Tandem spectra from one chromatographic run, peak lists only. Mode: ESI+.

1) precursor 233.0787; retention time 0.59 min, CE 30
<mzs>130.0864 173.0331 132.0064 191.0441 132.9903 113.0835 192.0401 233.0768 109.0644 156.0055 53.8920</mzs>
<intensities>100 46 41 27 23 22 17 16 16 14 12</intensities>

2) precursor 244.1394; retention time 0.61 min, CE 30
<mzs>161.0658 119.0192 142.0349 179.0762 101.0090 137.0294 160.0453 143.0554 206.1086 166.8906</mzs>
<intensities>100 85 65 59 27 25 22 9 6 6</intensities>

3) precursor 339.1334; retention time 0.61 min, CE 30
<mzs>339.1327 289.2184 247.0018 150.4303 58.1111 51.6551 56.8630</mzs>
<intensities>100 8 8 7 7 6 6</intensities>

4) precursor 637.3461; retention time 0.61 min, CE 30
<mzs>637.3482 513.9316 336.0310 167.0950 176.8076</mzs>
<intensities>100 69 67 67 63</intensities>

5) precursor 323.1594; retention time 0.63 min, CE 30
<mzs>323.1591 104.9927 92.1020 149.8962 130.1743</mzs>
<intensities>100 2 1 1 1</intensities>

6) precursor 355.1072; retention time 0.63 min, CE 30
<mzs>355.1064 92.1056 92.1007 111.9988 168.0224 67.8879 75.8775 66.9752</mzs>
<intensities>100 7 6 5 5 4 4 4</intensities>

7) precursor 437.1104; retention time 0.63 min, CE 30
<mzs>355.1071 339.1322 209.1171 210.1207 92.1005 335.1515 150.8253 371.3301 409.6664 59.0611 204.2604 63.9861</mzs>
<intensities>100 20 17 14 10 10 8 8 8 7 7 6</intensities>

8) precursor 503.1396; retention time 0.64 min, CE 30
<mzs>339.1335 323.1598 472.2798 100.9995 92.1036 135.9033</mzs>
<intensities>100 16 12 12 12 11</intensities>

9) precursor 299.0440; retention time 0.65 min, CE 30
<mzs>299.0430 196.0953 204.7773 128.9928 135.0036 213.0012 58.9743 72.9601</mzs>
<intensities>100 9 9 7 7 7 6 6</intensities>

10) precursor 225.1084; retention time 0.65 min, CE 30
<mzs>142.0349 119.0191 161.0657 160.0455 179.0760 101.0088 124.0244 137.0296 184.0814</mzs>
<intensities>100 58 48 30 22 19 13 13 4</intensities>

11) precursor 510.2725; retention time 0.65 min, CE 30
<mzs>92.1039 394.1669 86.8749 195.9586 119.8830 189.1875</mzs>
<intensities>100 61 48 46 46 45</intensities>

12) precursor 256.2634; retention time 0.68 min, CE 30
<mzs>256.2627 209.7683 92.1036 92.8942 90.8646</mzs>
<intensities>100 39 37 37 36</intensities>

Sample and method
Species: Homo sapiens
Mass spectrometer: Thermo Q Exactive Orbitrap
Sample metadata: method: lipidomics, positive mode; material: cultured CD34+-derived reticulocytes; extract: MeOH:MeCN:H2O (5:3:2)
Dataset: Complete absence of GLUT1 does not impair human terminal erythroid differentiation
